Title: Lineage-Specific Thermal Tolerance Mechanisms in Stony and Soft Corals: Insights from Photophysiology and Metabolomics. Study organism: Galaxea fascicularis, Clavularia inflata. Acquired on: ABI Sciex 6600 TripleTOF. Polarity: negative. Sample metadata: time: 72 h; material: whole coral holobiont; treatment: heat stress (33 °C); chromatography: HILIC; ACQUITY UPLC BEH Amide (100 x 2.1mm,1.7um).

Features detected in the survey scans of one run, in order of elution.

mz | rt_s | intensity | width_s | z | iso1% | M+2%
590.833 | 341 | 7.1e5 | 8 | - | - | -
292.828 | 341 | 6.8e5 | 6 | - | - | -
254.891 | 341 | 6.3e5 | 5 | - | - | -
646.799 | 341 | 6.1e5 | 7 | - | - | -
548.822 | 341 | 5.8e5 | 7 | - | - | -
766.682 | 341 | 5.7e5 | 6 | - | - | -
139.976 | 341 | 4.7e5 | 8 | - | - | -
546.824 | 342 | 1.1e6 | 7 | - | - | -
432.815 | 342 | 9.7e5 | 7 | - | - | -
628.770 | 342 | 7.9e5 | 7 | - | - | -
352.867 | 342 | 7.5e5 | 7 | - | - | -
159.030 | 343 | 2.5e6 | 13 | 1 | 9 | -
88.040 | 343 | 1.1e6 | 11 | - | - | -
142.975 | 343 | 5.8e5 | 7 | - | - | -
824.724 | 343 | 4.6e5 | 7 | - | - | -
99.020 | 343 | 9.6e6 | 4 | - | - | -
91.030 | 343 | 7.7e6 | 3 | - | - | -
730.846 | 344 | 4.7e5 | 11 | - | - | -
138.971 | 345 | 2.4e6 | 3 | - | - | -
198.992 | 345 | 2.3e6 | 3 | - | - | -
99.009 | 345 | 1.4e6 | 9 | - | - | -
181.052 | 345 | 4.7e5 | 41 | - | - | -
396.980 | 346 | 5.0e5 | 16 | - | - | -
87.020 | 347 | 4.9e6 | 6 | - | - | -
494.957 | 347 | 6.6e5 | 15 | 1 | 28 | -
278.929 | 347 | 5.1e5 | 16 | - | - | -
112.015 | 347 | 3.3e6 | 7 | - | - | -
94.981 | 347 | 1.1e6 | 15 | - | - | -
187.109 | 347 | 4.8e5 | 5 | - | - | -
135.030 | 348 | 5.8e6 | 7 | 1 | 5 | -
79.030 | 348 | 4.8e6 | 17 | - | - | -
82.030 | 348 | 3.2e6 | 30 | 1 | 6 | -
130.051 | 348 | 3.2e6 | 6 | 1 | 6 | -
193.035 | 348 | 3.2e6 | 7 | 1 | 7 | -
202.120 | 348 | 1.4e6 | 11 | - | - | -
163.025 | 348 | 1.0e6 | 8 | - | - | -
243.018 | 348 | 8.9e5 | 4 | - | - | -
295.067 | 348 | 5.5e5 | 9 | - | - | -
192.052 | 348 | 5.1e5 | 8 | - | - | -
179.056 | 349 | 6.8e5 | 11 | - | - | -
200.057 | 349 | 5.2e5 | 54 | - | - | -
248.077 | 349 | 3.1e6 | 3 | - | - | -
157.062 | 349 | 2.4e6 | 5 | - | - | -
122.036 | 349 | 1.9e6 | 62 | - | - | -
165.041 | 349 | 1.5e6 | 13 | - | - | -
146.082 | 349 | 1.4e6 | 4 | - | - | -
195.051 | 349 | 1.2e6 | 11 | - | - | -
103.004 | 349 | 5.2e5 | 22 | - | - | -
181.072 | 349 | 5.2e5 | 7 | - | - | -
220.119 | 350 | 9.4e5 | 5 | - | - | -
158.046 | 350 | 3.8e6 | 7 | - | - | -
201.124 | 350 | 1.2e6 | 4 | - | - | -
285.028 | 350 | 8.5e5 | 8 | - | - | -
115.051 | 351 | 2.6e6 | 192 | - | - | -
112.015 | 352 | 3.4e6 | 3 | - | - | -
191.056 | 352 | 8.2e5 | 13 | - | - | -
212.068 | 352 | 5.5e5 | 11 | - | - | -
82.030 | 352 | 3.5e6 | 42 | - | - | -
116.025 | 352 | 3.4e6 | 6 | - | - | -
124.052 | 352 | 2.5e6 | 34 | 1 | 8 | -
95.025 | 352 | 2.0e6 | 212 | - | - | -
525.161 | 352 | 1.3e6 | 3 | - | - | -
225.007 | 352 | 8.5e5 | 3 | - | - | -
599.117 | 352 | 7.7e5 | 3 | - | - | -
341.077 | 352 | 6.1e5 | 4 | - | - | -
399.044 | 352 | 5.8e5 | 3 | - | - | -
86.001 | 352 | 5.8e5 | 21 | - | - | -
399.059 | 352 | 4.7e5 | 3 | - | - | -
149.072 | 353 | 6.8e6 | 4 | 1 | 8 | -
87.020 | 353 | 5.1e6 | 7 | - | - | -
325.089 | 353 | 2.4e6 | 5 | 1 | 21 | 14
325.102 | 353 | 2.3e6 | 4 | 1 | 13 | -
225.088 | 353 | 1.6e6 | 4 | - | - | -
509.189 | 353 | 1.1e6 | 3 | - | - | -
167.083 | 353 | 1.1e6 | 4 | - | - | -
423.067 | 353 | 9.6e5 | 4 | - | - | -
341.065 | 353 | 8.4e5 | 4 | - | - | -
407.092 | 353 | 6.9e5 | 4 | - | - | -
129.989 | 353 | 5.0e5 | 26 | - | - | -
81.046 | 353 | 4.8e5 | 7 | - | - | -
166.984 | 353 | 4.6e5 | 17 | - | - | -
91.030 | 354 | 8.2e6 | 3 | - | - | -
116.929 | 354 | 3.5e6 | 5 | - | - | -
133.014 | 354 | 2.3e6 | 3 | - | - | -
207.051 | 354 | 6.4e5 | 15 | - | - | -
115.004 | 354 | 5.5e5 | 3 | - | - | -
89.015 | 354 | 1.9e6 | 76 | - | - | -
269.114 | 354 | 1.1e6 | 3 | - | - | -
160.062 | 354 | 5.5e5 | 7 | - | - | -
251.104 | 354 | 5.1e5 | 3 | - | - | -
339.093 | 355 | 7.3e5 | 5 | - | - | -
164.035 | 356 | 6.5e5 | 21 | - | - | -
125.024 | 356 | 6.3e5 | 4 | - | - | -
321.083 | 356 | 4.9e5 | 5 | - | - | -
193.072 | 356 | 5.1e6 | 4 | 1 | 8 | -
175.061 | 356 | 1.3e6 | 5 | - | - | -
205.035 | 356 | 6.1e5 | 3 | - | - | -
161.046 | 357 | 2.4e6 | 7 | - | - | -
359.015 | 357 | 1.5e6 | 11 | 1 | 25 | -
165.989 | 357 | 4.9e5 | 16 | - | - | -
99.045 | 357 | 4.8e5 | 5 | - | - | -
205.000 | 358 | 1.9e6 | 17 | - | - | -
134.895 | 358 | 6.2e5 | 13 | - | - | -
110.036 | 359 | 4.8e6 | 53 | - | - | -
117.021 | 359 | 1.3e6 | 28 | - | - | -
236.990 | 359 | 1.0e6 | 13 | - | - | -
178.087 | 359 | 6.4e5 | 4 | - | - | -
116.025 | 360 | 3.3e6 | 6 | - | - | -
404.105 | 360 | 2.2e6 | 4 | 1 | 15 | -
377.086 | 360 | 1.1e6 | 4 | - | - | -
259.093 | 360 | 7.9e5 | 3 | - | - | -
92.028 | 360 | 6.9e5 | 4 | - | - | -
176.093 | 360 | 6.5e5 | 16 | - | - | -
343.037 | 361 | 8.9e5 | 12 | 1 | 38 | 36
503.162 | 361 | 6.9e5 | 3 | - | - | -
374.992 | 361 | 6.5e5 | 11 | - | - | -
195.906 | 362 | 1.9e6 | 9 | - | - | -
117.929 | 362 | 1.3e6 | 11 | - | - | -
272.883 | 362 | 6.5e5 | 8 | - | - | -
196.903 | 362 | 6.4e5 | 10 | - | - | -
114.934 | 362 | 5.3e5 | 11 | - | - | -
112.015 | 362 | 3.3e6 | 10 | - | - | -
192.911 | 362 | 6.4e5 | 11 | - | - | -
301.027 | 362 | 5.0e5 | 10 | - | - | -
273.010 | 363 | 7.7e5 | 3 | - | - | -
101.024 | 364 | 8.0e6 | 3 | 1 | 5 | -
87.009 | 364 | 5.6e6 | 4 | - | - | -
87.020 | 364 | 5.0e6 | 27 | - | - | -
82.041 | 364 | 4.4e6 | 11 | - | - | -
91.030 | 364 | 8.1e6 | 25 | - | - | -
90.010 | 364 | 2.5e6 | 38 | - | - | -
73.041 | 364 | 9.5e5 | 182 | - | - | -
118.051 | 364 | 6.3e5 | 3 | - | - | -
342.104 | 364 | 5.0e5 | 3 | - | - | -
75.009 | 365 | 6.4e6 | 11 | 1 | 3 | -
172.098 | 365 | 9.0e5 | 3 | - | - | -
156.103 | 365 | 8.1e5 | 3 | - | - | -
164.039 | 365 | 6.4e5 | 3 | - | - | -
116.025 | 366 | 3.0e6 | 22 | - | - | -
282.096 | 366 | 2.6e6 | 3 | - | - | -
124.001 | 366 | 2.9e6 | 2 | - | - | -
199.022 | 367 | 4.8e6 | 3 | - | - | -
80.012 | 367 | 6.0e5 | 3 | - | - | -
281.025 | 368 | 1.9e6 | 3 | - | - | -
363.029 | 368 | 9.7e5 | 2 | - | - | -
303.008 | 368 | 8.0e5 | 3 | - | - | -
100.986 | 368 | 7.2e5 | 5 | - | - | -
445.032 | 368 | 6.1e5 | 3 | - | - | -
286.974 | 368 | 6.1e6 | 9 | - | - | -
204.971 | 368 | 4.1e6 | 10 | - | - | -
352.945 | 368 | 2.3e6 | 9 | - | - | -
162.960 | 368 | 1.2e6 | 3 | - | - | -
270.942 | 368 | 1.0e6 | 4 | - | - | -
381.009 | 368 | 8.9e5 | 6 | - | - | -
213.971 | 368 | 7.7e5 | 10 | - | - | -
392.938 | 368 | 6.7e5 | 3 | - | - | -
368.977 | 369 | 8.5e6 | 9 | 1 | 13 | -
683.914 | 369 | 2.5e6 | 6 | - | - | -
854.842 | 369 | 1.2e6 | 6 | - | - | -
377.977 | 369 | 9.6e5 | 9 | - | - | -
72.009 | 369 | 7.7e5 | 93 | - | - | -
622.916 | 370 | 3.3e6 | 8 | - | - | -
826.915 | 370 | 2.7e6 | 7 | - | - | -
560.978 | 370 | 2.6e6 | 7 | - | - | -
736.896 | 370 | 2.2e6 | 7 | - | - | -
830.880 | 370 | 2.1e6 | 7 | - | - | -
744.911 | 370 | 2.0e6 | 7 | - | - | -
1014.882 | 370 | 1.6e6 | 6 | - | - | -
883.862 | 370 | 1.6e6 | 6 | - | - | -
748.877 | 370 | 1.6e6 | 7 | - | - | -
577.950 | 370 | 1.4e6 | 7 | - | - | -
545.973 | 370 | 1.4e6 | 5 | - | - | -
875.846 | 370 | 1.4e6 | 7 | - | - | -
314.969 | 370 | 1.2e6 | 8 | - | - | -
725.418 | 370 | 1.2e6 | 7 | - | - | -
634.897 | 370 | 1.1e6 | 6 | - | - | -
758.403 | 370 | 1.1e6 | 7 | - | - | -
799.007 | 370 | 1.0e6 | 6 | - | - | -
850.875 | 370 | 9.9e5 | 7 | - | - | -
264.016 | 370 | 7.9e5 | 7 | - | - | -
966.959 | 370 | 5.9e6 | 5 | - | - | -
777.897 | 370 | 3.9e6 | 5 | - | - | -
291.007 | 370 | 3.8e6 | 7 | - | - | -
990.921 | 370 | 3.7e6 | 5 | 1 | 73 | -
757.901 | 370 | 3.3e6 | 6 | 1 | 26 | -
455.014 | 370 | 2.8e6 | 5 | - | - | -
904.867 | 370 | 2.6e6 | 5 | - | - | -
630.932 | 370 | 2.6e6 | 7 | - | - | -
857.446 | 370 | 2.3e6 | 4 | - | - | -
929.924 | 370 | 2.1e6 | 5 | 2 | 73 | -
728.880 | 370 | 2.1e6 | 7 | - | - | -
769.882 | 370 | 2.0e6 | 7 | - | - | -
869.427 | 370 | 1.9e6 | 5 | 2 | 125 | -
122.022 | 370 | 1.9e6 | 9 | - | - | -
922.408 | 370 | 1.8e6 | 4 | 2 | 71 | -
116.972 | 370 | 1.7e6 | 5 | - | - | -
840.404 | 370 | 1.7e6 | 5 | 2 | 76 | -
705.421 | 370 | 1.7e6 | 5 | 2 | 80 | -
1022.811 | 370 | 1.7e6 | 6 | - | - | -
1104.815 | 370 | 1.6e6 | 7 | - | - | -
